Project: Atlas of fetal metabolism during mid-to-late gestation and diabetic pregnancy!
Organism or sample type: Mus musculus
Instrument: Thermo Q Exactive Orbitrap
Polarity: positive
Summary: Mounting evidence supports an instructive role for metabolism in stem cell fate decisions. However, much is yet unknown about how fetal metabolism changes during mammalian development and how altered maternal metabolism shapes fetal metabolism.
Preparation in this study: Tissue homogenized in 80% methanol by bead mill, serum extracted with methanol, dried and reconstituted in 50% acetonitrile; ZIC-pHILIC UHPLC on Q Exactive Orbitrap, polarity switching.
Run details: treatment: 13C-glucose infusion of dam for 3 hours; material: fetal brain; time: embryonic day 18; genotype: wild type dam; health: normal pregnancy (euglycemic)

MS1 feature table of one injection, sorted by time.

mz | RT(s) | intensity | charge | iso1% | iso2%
549.5080 | 564 | 2.9e4 | - | - | -
665.0354 | 564 | 2.5e4 | - | - | -
319.1592 | 564 | 2.5e4 | - | - | -
502.9834 | 564 | 1.7e4 | - | - | -
586.0922 | 567 | 1.3e5 | - | - | -
587.0956 | 567 | 1.2e5 | 1 | 59 | -
427.0929 | 567 | 9.5e4 | 1 | 16 | -
590.1058 | 567 | 8.4e4 | - | - | -
205.1175 | 567 | 4.7e4 | - | - | -
618.5726 | 567 | 3.1e4 | - | - | -
337.1697 | 567 | 3.0e4 | - | - | -
681.2082 | 567 | 2.5e4 | - | - | -
681.3518 | 567 | 1.7e4 | - | - | -
684.2520 | 570 | 6.4e4 | 1 | 32 | -
725.9218 | 570 | 3.7e4 | - | - | -
649.0188 | 570 | 3.1e4 | - | - | -
214.9700 | 570 | 2.5e4 | - | - | -
681.0658 | 570 | 2.2e4 | - | - | -
191.1098 | 570 | 2.1e4 | - | - | -
386.0453 | 570 | 1.6e4 | - | - | -
225.1220 | 570 | 1.4e4 | - | - | -
174.1270 | 570 | 1.3e4 | - | - | -
152.0466 | 573 | 1.0e5 | - | - | -
260.0516 | 573 | 7.8e4 | - | - | -
212.0803 | 573 | 7.5e4 | - | - | -
621.9423 | 573 | 7.2e4 | - | - | -
327.5948 | 573 | 5.1e4 | 2 | 27 | -
538.0807 | 573 | 3.0e4 | - | - | -
605.9762 | 573 | 3.0e4 | - | - | -
596.0580 | 573 | 2.3e4 | - | - | -
719.0869 | 573 | 1.9e4 | - | - | -
643.9237 | 573 | 1.5e4 | - | - | -
185.1164 | 573 | 1.2e4 | - | - | -
97.0277 | 573 | 1.2e4 | - | - | -
117.0656 | 573 | 1.1e4 | - | - | -
128.0702 | 573 | 1.0e4 | - | - | -
139.0173 | 576 | 1.6e5 | - | - | -
621.0648 | 576 | 1.4e5 | 1 | 26 | -
621.8169 | 576 | 1.4e5 | - | - | -
709.6445 | 576 | 1.4e5 | 1 | 46 | -
828.0855 | 576 | 1.3e5 | - | - | -
546.9961 | 576 | 1.2e5 | 1 | 26 | 17
710.5037 | 576 | 1.2e5 | - | - | -
256.1641 | 576 | 1.2e5 | - | - | -
627.9455 | 576 | 1.1e5 | 1 | 28 | 20
136.0612 | 576 | 8.9e4 | - | - | -
212.1149 | 576 | 6.2e4 | - | - | -
180.0436 | 576 | 5.3e4 | - | - | -
512.0134 | 576 | 4.0e4 | - | - | -
177.0499 | 576 | 3.5e4 | - | - | -
426.9891 | 576 | 2.8e4 | - | - | -
912.0003 | 576 | 2.8e4 | - | - | -
142.0857 | 576 | 2.6e4 | - | - | -
513.0169 | 576 | 2.3e4 | - | - | -
993.3011 | 576 | 2.2e4 | - | - | -
567.9663 | 576 | 2.2e4 | - | - | -
78.8808 | 576 | 2.0e4 | - | - | -
552.9532 | 576 | 1.6e4 | - | - | -
78.9126 | 576 | 1.6e4 | - | - | -
78.8648 | 576 | 1.5e4 | - | - | -
157.0277 | 576 | 1.5e4 | - | - | -
468.0032 | 576 | 1.2e4 | - | - | -
319.1117 | 580 | 1.4e5 | - | - | -
212.1246 | 580 | 1.2e5 | - | - | -
827.9184 | 580 | 1.1e5 | 3 | 94 | -
212.0722 | 580 | 9.0e4 | - | - | -
768.0288 | 580 | 8.3e4 | 1 | 36 | -
267.0555 | 580 | 7.1e4 | - | - | -
383.2154 | 580 | 4.7e4 | - | - | -
586.9732 | 580 | 4.4e4 | - | - | -
97.9914 | 580 | 4.2e4 | - | - | -
212.1195 | 580 | 4.0e4 | - | - | -
228.0250 | 580 | 3.9e4 | - | - | -
364.0983 | 580 | 3.6e4 | - | - | -
472.1224 | 580 | 3.6e4 | - | - | -
993.9024 | 580 | 3.3e4 | - | - | -
589.0069 | 580 | 2.6e4 | - | - | -
265.0486 | 580 | 2.6e4 | - | - | -
750.0652 | 580 | 2.3e4 | - | - | -
431.1404 | 580 | 2.2e4 | - | - | -
78.8967 | 580 | 2.1e4 | - | - | -
417.1591 | 580 | 1.8e4 | - | - | -
545.9473 | 580 | 1.8e4 | - | - | -
394.1872 | 580 | 1.5e4 | - | - | -
226.1064 | 580 | 1.2e4 | - | - | -
277.1977 | 580 | 1.1e4 | - | - | -
212.0577 | 583 | 1.3e5 | - | - | -
284.0820 | 583 | 1.2e5 | - | - | -
281.0721 | 583 | 1.1e5 | - | - | -
828.4194 | 583 | 9.3e4 | - | - | -
264.0458 | 583 | 6.4e4 | - | - | -
521.0638 | 583 | 5.5e4 | - | - | -
127.0385 | 583 | 5.5e4 | - | - | -
207.0047 | 583 | 5.5e4 | - | - | -
282.0755 | 583 | 5.4e4 | - | - | -
244.0285 | 583 | 4.9e4 | - | - | -
789.9995 | 583 | 4.7e4 | - | - | -
993.5021 | 583 | 4.1e4 | - | - | -
231.0351 | 583 | 3.0e4 | - | - | -
249.0452 | 583 | 2.8e4 | - | - | -
484.2742 | 583 | 2.6e4 | - | - | -
246.0354 | 583 | 2.6e4 | - | - | -
283.0792 | 583 | 2.6e4 | - | - | -
304.0776 | 583 | 2.2e4 | - | - | -
145.0965 | 583 | 2.1e4 | - | - | -
184.0993 | 583 | 1.9e4 | - | - | -
503.1015 | 583 | 1.9e4 | - | - | -
289.0372 | 583 | 1.9e4 | - | - | -
171.0992 | 583 | 1.8e4 | - | - | -
285.0238 | 583 | 1.5e4 | - | - | -
277.1015 | 586 | 7.0e4 | - | - | -
290.1440 | 586 | 6.9e4 | - | - | -
551.9500 | 586 | 6.8e4 | - | - | -
252.1429 | 586 | 6.1e4 | - | - | -
262.1380 | 586 | 4.3e4 | - | - | -
212.1750 | 586 | 4.0e4 | - | - | -
744.0791 | 586 | 3.8e4 | - | - | -
828.7530 | 586 | 3.8e4 | - | - | -
221.1482 | 586 | 3.2e4 | - | - | -
462.1919 | 586 | 2.7e4 | - | - | -
649.9267 | 586 | 2.5e4 | - | - | -
320.1073 | 586 | 2.5e4 | - | - | -
286.0274 | 586 | 2.0e4 | - | - | -
175.1683 | 586 | 1.5e4 | - | - | -
680.9228 | 586 | 1.5e4 | - | - | -
304.9995 | 586 | 1.4e4 | - | - | -
188.0910 | 586 | 1.1e4 | - | - | -
186.1117 | 586 | 1.0e4 | - | - | -
276.1540 | 589 | 7.7e4 | - | - | -
212.0106 | 589 | 6.3e4 | - | - | -
304.1597 | 589 | 4.9e4 | - | - | -
88.0382 | 589 | 3.4e4 | - | - | -
386.2298 | 589 | 3.3e4 | - | - | -
235.1163 | 589 | 3.3e4 | - | - | -
360.1481 | 589 | 2.1e4 | - | - | -
131.1174 | 592 | 1.5e5 | 1 | 14 | 29
488.1614 | 592 | 1.0e5 | 1 | 18 | -
612.1777 | 592 | 8.5e4 | - | - | -
565.1251 | 592 | 5.5e4 | - | - | -
834.0612 | 592 | 5.4e4 | 1 | 42 | -
304.9533 | 592 | 5.3e4 | - | - | -
587.1068 | 592 | 4.8e4 | - | - | -
313.1738 | 592 | 4.8e4 | - | - | -
276.1943 | 592 | 4.7e4 | - | - | -
305.2363 | 592 | 2.6e4 | - | - | -
994.1033 | 592 | 2.1e4 | - | - | -
143.0809 | 592 | 2.1e4 | - | - | -
217.0810 | 592 | 1.5e4 | - | - | -
242.1567 | 592 | 1.1e4 | - | - | -
384.2187 | 592 | 9.7e3 | - | - | -
322.1225 | 595 | 1.1e5 | - | - | -
263.0859 | 595 | 9.7e4 | - | - | -
350.1537 | 595 | 9.0e4 | - | - | -
812.0896 | 595 | 8.2e4 | - | - | -
290.0966 | 595 | 7.6e4 | - | - | -
158.0437 | 595 | 7.5e4 | - | - | -
88.0387 | 595 | 7.4e4 | - | - | -
446.1146 | 595 | 7.0e4 | - | - | -
424.1537 | 595 | 6.7e4 | - | - | -
547.1618 | 595 | 5.6e4 | - | - | -
269.0755 | 595 | 5.2e4 | - | - | -
70.2407 | 595 | 4.5e4 | - | - | -
76.2734 | 595 | 3.8e4 | - | - | -
993.7029 | 595 | 3.7e4 | - | - | -
827.7512 | 595 | 3.5e4 | - | - | -
241.0804 | 595 | 3.4e4 | - | - | -
394.1435 | 595 | 3.4e4 | - | - | -
451.1648 | 595 | 2.3e4 | - | - | -
932.0355 | 595 | 2.3e4 | - | - | -
452.1487 | 595 | 2.0e4 | - | - | -
425.0422 | 595 | 1.8e4 | - | - | -
332.1837 | 595 | 1.6e4 | - | - | -
84.0444 | 595 | 1.5e4 | - | - | -
828.9206 | 595 | 1.4e4 | - | - | -
115.0944 | 595 | 1.3e4 | - | - | -
354.2830 | 595 | 1.1e4 | - | - | -
400.2421 | 598 | 9.4e4 | - | - | -
192.0495 | 598 | 8.6e4 | - | - | -
228.1947 | 598 | 6.5e4 | - | - | -
349.0600 | 598 | 5.9e4 | - | - | -
305.0427 | 598 | 5.8e4 | - | - | -
186.9995 | 598 | 4.8e4 | - | - | -
265.0547 | 598 | 3.6e4 | - | - | -
368.0923 | 598 | 3.5e4 | - | - | -
212.0531 | 598 | 3.4e4 | - | - | -
102.0550 | 598 | 3.0e4 | - | - | -
447.0366 | 598 | 2.9e4 | - | - | -
426.0049 | 598 | 2.2e4 | - | - | -
623.3157 | 598 | 1.9e4 | - | - | -
204.0262 | 598 | 1.8e4 | - | - | -
565.2084 | 598 | 1.4e4 | - | - | -
144.9815 | 602 | 8.6e4 | - | - | -
146.9796 | 602 | 4.0e4 | - | - | -
206.0543 | 602 | 1.6e4 | - | - | -
89.0711 | 602 | 1.3e4 | - | - | -
291.0808 | 605 | 9.5e4 | - | - | -
554.1391 | 605 | 4.2e4 | - | - | -
617.1522 | 605 | 4.2e4 | - | - | -
74.0968 | 605 | 2.4e4 | - | - | -
126.0215 | 605 | 1.7e4 | - | - | -
162.1117 | 605 | 1.5e4 | - | - | -
211.8482 | 605 | 1.4e4 | - | - | -
128.1066 | 605 | 1.1e4 | - | - | -
250.0496 | 608 | 1.2e5 | - | - | -
238.0367 | 608 | 9.3e4 | - | - | -
382.1983 | 608 | 6.2e4 | 1 | 19 | -
308.0809 | 608 | 5.8e4 | - | - | -
669.0753 | 608 | 5.4e4 | 1 | 41 | 45
399.1425 | 608 | 4.8e4 | 1 | 26 | -
651.1086 | 608 | 3.6e4 | - | - | -
313.0624 | 608 | 3.5e4 | - | - | -
212.1357 | 608 | 3.1e4 | - | - | -
824.2423 | 608 | 2.2e4 | - | - | -
70.5704 | 608 | 1.7e4 | - | - | -
89.1075 | 608 | 1.5e4 | - | - | -
749.0768 | 608 | 1.5e4 | - | - | -
253.1788 | 608 | 1.0e4 | - | - | -
118.0999 | 608 | 1.0e4 | - | - | -
180.1011 | 608 | 9.7e3 | - | - | -
226.1064 | 608 | 9.3e3 | - | - | -
99.0553 | 608 | 9.2e3 | - | - | -
212.0616 | 612 | 1.3e5 | - | - | -
590.0862 | 612 | 6.7e4 | - | - | -
309.1639 | 612 | 6.3e4 | - | - | -
277.1014 | 612 | 5.9e4 | - | - | -
372.0434 | 612 | 4.8e4 | - | - | -
212.0711 | 612 | 4.6e4 | - | - | -
212.0128 | 612 | 4.2e4 | - | - | -
657.1206 | 612 | 3.8e4 | - | - | -
146.1646 | 612 | 2.9e4 | - | - | -
212.0488 | 612 | 2.5e4 | - | - | -
332.0519 | 612 | 1.5e4 | - | - | -
320.1073 | 612 | 1.4e4 | - | - | -
151.0859 | 612 | 1.2e4 | - | - | -
150.0577 | 612 | 1.1e4 | - | - | -
556.1353 | 612 | 1.0e4 | - | - | -
317.1525 | 612 | 9.9e3 | - | - | -
202.1062 | 612 | 9.7e3 | - | - | -
118.0721 | 612 | 9.4e3 | - | - | -
355.0169 | 615 | 1.1e5 | - | - | -
746.0943 | 615 | 7.3e4 | 1 | 26 | -
300.1902 | 615 | 3.9e4 | - | - | -
212.1165 | 615 | 3.5e4 | - | - | -
376.9989 | 615 | 2.9e4 | - | - | -
330.0712 | 615 | 2.7e4 | - | - | -
537.0962 | 615 | 2.6e4 | - | - | -
203.1396 | 615 | 1.2e4 | - | - | -
200.1828 | 615 | 9.8e3 | - | - | -
240.1695 | 615 | 9.5e3 | - | - | -
133.0600 | 615 | 8.3e3 | - | - | -
375.2216 | 618 | 5.0e4 | - | - | -
104.1114 | 618 | 5.0e4 | - | - | -
188.1148 | 618 | 3.9e4 | - | - | -
733.1033 | 618 | 3.8e4 | 1 | 31 | -
301.1507 | 618 | 3.6e4 | - | - | -
104.0981 | 618 | 3.4e4 | - | - | -
245.0755 | 618 | 3.2e4 | - | - | -
612.1241 | 618 | 2.2e4 | - | - | -
204.1465 | 618 | 2.2e4 | - | - | -
104.1182 | 622 | 8.7e4 | - | - | -
104.0783 | 622 | 7.8e4 | - | - | -
711.1231 | 622 | 6.3e4 | 1 | 27 | -
249.0703 | 622 | 4.0e4 | - | - | -
104.1141 | 622 | 3.6e4 | - | - | -
285.0678 | 622 | 1.9e4 | - | - | -
104.1160 | 622 | 1.8e4 | - | - | -
104.0950 | 626 | 1.3e5 | - | - | -
142.9379 | 626 | 9.9e4 | - | - | -
248.0751 | 626 | 7.7e4 | - | - | -
104.1349 | 626 | 4.8e4 | - | - | -
105.1040 | 626 | 4.3e4 | - | - | -
137.9828 | 626 | 2.8e4 | - | - | -
164.9198 | 626 | 2.5e4 | - | - | -
244.0223 | 626 | 2.4e4 | - | - | -
224.9777 | 626 | 2.0e4 | - | - | -
104.1004 | 626 | 2.0e4 | - | - | -
183.9644 | 626 | 1.7e4 | - | - | -
397.1004 | 626 | 1.6e4 | - | - | -
158.9118 | 626 | 1.4e4 | - | - | -
270.0567 | 626 | 1.4e4 | - | - | -
198.9424 | 629 | 1.7e4 | - | - | -
206.1513 | 629 | 1.4e4 | - | - | -
260.0001 | 629 | 1.3e4 | - | - | -
106.0497 | 629 | 6.9e3 | - | - | -
104.1187 | 632 | 1.2e5 | - | - | -
104.0957 | 632 | 1.2e5 | - | - | -
104.1107 | 632 | 8.8e4 | - | - | -
104.0935 | 632 | 2.5e4 | - | - | -
104.1020 | 632 | 2.3e4 | - | - | -
104.1126 | 632 | 2.1e4 | - | - | -
338.0284 | 632 | 1.1e4 | - | - | -
993.9014 | 632 | 8.2e3 | - | - | -
100.0393 | 632 | 6.6e3 | - | - | -
104.0794 | 636 | 4.8e4 | - | - | -
117.1020 | 636 | 4.4e4 | - | - | -
626.9006 | 636 | 1.3e4 | - | - | -
220.1810 | 636 | 8.2e3 | - | - | -
484.9730 | 639 | 1.5e5 | 1 | 13 | 5
547.9689 | 639 | 1.4e5 | 1 | 25 | 15
212.1288 | 639 | 1.1e5 | - | - | -
523.9689 | 639 | 1.0e5 | 1 | 21 | -
506.9557 | 639 | 8.4e4 | - | - | -
212.1046 | 639 | 8.3e4 | - | - | -
466.0111 | 639 | 6.6e4 | 1 | 13 | -
506.9411 | 639 | 5.4e4 | 1 | 34 | 20
265.1103 | 639 | 5.0e4 | 1 | 16 | -
564.9951 | 639 | 3.1e4 | 1 | 26 | -
524.9528 | 639 | 2.9e4 | - | - | -
569.9507 | 639 | 2.1e4 | - | - | -
541.9791 | 639 | 1.8e4 | - | - | -
563.9463 | 639 | 1.8e4 | - | - | -
604.9170 | 639 | 1.5e4 | - | - | -
507.0258 | 639 | 1.2e4 | - | - | -
528.9222 | 639 | 1.2e4 | - | - | -
152.0554 | 639 | 1.2e4 | - | - | -
618.3214 | 639 | 1.2e4 | - | - | -
655.1153 | 639 | 8.7e3 | - | - | -
330.2007 | 639 | 6.4e3 | - | - | -
211.0634 | 643 | 1.1e5 | - | - | -
212.0676 | 643 | 1.1e5 | - | - | -
218.0251 | 643 | 8.4e4 | - | - | -
213.0699 | 643 | 3.9e4 | - | - | -
212.0103 | 643 | 3.7e4 | - | - | -
193.0334 | 643 | 2.6e4 | - | - | -
296.0960 | 643 | 2.2e4 | - | - | -
528.9384 | 643 | 2.2e4 | - | - | -
274.0392 | 643 | 1.9e4 | - | - | -
205.1287 | 643 | 1.7e4 | - | - | -
257.0323 | 643 | 1.7e4 | - | - | -
147.0281 | 643 | 1.6e4 | - | - | -
224.0752 | 643 | 1.6e4 | - | - | -
214.0735 | 643 | 1.5e4 | - | - | -
698.9678 | 643 | 1.4e4 | - | - | -
297.0993 | 643 | 1.2e4 | - | - | -
297.0552 | 646 | 9.4e4 | - | - | -
230.9891 | 646 | 8.2e4 | - | - | -
212.1249 | 646 | 7.7e4 | - | - | -
298.0585 | 646 | 4.7e4 | - | - | -
299.0616 | 646 | 4.5e4 | 1 | 34 | -
606.0811 | 646 | 4.2e4 | 1 | 43 | 36
256.0288 | 646 | 3.7e4 | - | - | -
231.9922 | 646 | 3.7e4 | - | - | -
236.9971 | 646 | 3.6e4 | - | - | -
232.9958 | 646 | 3.3e4 | - | - | -
219.0288 | 646 | 3.2e4 | - | - | -
238.0003 | 646 | 1.8e4 | - | - | -
258.0354 | 646 | 1.7e4 | - | - | -
239.0035 | 646 | 1.6e4 | - | - | -
609.0905 | 646 | 1.4e4 | - | - | -
270.1796 | 646 | 1.2e4 | - | - | -
233.9989 | 646 | 1.2e4 | - | - | -
487.9940 | 646 | 1.2e4 | - | - | -
212.1391 | 646 | 1.1e4 | - | - | -
299.0525 | 646 | 1.1e4 | - | - | -
368.0391 | 646 | 9.2e3 | - | - | -
284.1952 | 646 | 8.0e3 | - | - | -
200.2001 | 646 | 6.1e3 | - | - | -
264.0701 | 649 | 3.8e4 | - | - | -
278.0106 | 649 | 2.2e4 | - | - | -
243.1363 | 649 | 2.1e4 | - | - | -
286.0519 | 649 | 1.8e4 | - | - | -
243.0250 | 649 | 1.3e4 | - | - | -
279.0139 | 649 | 1.1e4 | - | - | -
218.1489 | 649 | 1.0e4 | - | - | -
171.1197 | 649 | 9.0e3 | - | - | -
354.0050 | 649 | 8.7e3 | - | - | -
299.9924 | 649 | 8.6e3 | - | - | -
280.0170 | 649 | 8.2e3 | - | - | -
232.1169 | 649 | 7.1e3 | - | - | -
406.1436 | 653 | 5.0e4 | - | - | -
343.0079 | 653 | 1.2e4 | - | - | -
322.9908 | 656 | 3.0e4 | - | - | -
347.0217 | 656 | 1.4e4 | - | - | -
507.9595 | 656 | 1.3e4 | - | - | -
202.1430 | 656 | 7.1e3 | - | - | -
483.9894 | 659 | 1.4e5 | 1 | 10 | -
86.0603 | 659 | 1.3e5 | - | - | -
298.1857 | 659 | 1.1e5 | 1 | 12 | -
505.9561 | 659 | 4.4e4 | - | - | -
340.0612 | 659 | 1.9e4 | - | - | -
342.0049 | 659 | 1.9e4 | - | - | -
505.9723 | 659 | 1.9e4 | - | - | -
527.0313 | 659 | 1.8e4 | - | - | -
344.0117 | 659 | 1.5e4 | - | - | -
170.1281 | 659 | 6.8e3 | - | - | -
91.0539 | 659 | 5.8e3 | - | - | -
306.0915 | 663 | 7.3e4 | - | - | -
328.0734 | 663 | 3.6e4 | - | - | -
372.0333 | 663 | 3.2e4 | - | - | -
189.1497 | 663 | 3.0e4 | - | - | -
189.1318 | 663 | 2.7e4 | - | - | -
546.9841 | 663 | 2.4e4 | - | - | -
190.1562 | 663 | 2.3e4 | - | - | -
527.9383 | 663 | 1.9e4 | - | - | -
522.9853 | 663 | 1.8e4 | - | - | -
133.1123 | 663 | 1.3e4 | - | - | -
189.1225 | 663 | 1.1e4 | - | - | -
189.1475 | 663 | 1.0e4 | - | - | -
144.1377 | 663 | 9.9e3 | - | - | -
233.1485 | 663 | 9.4e3 | - | - | -
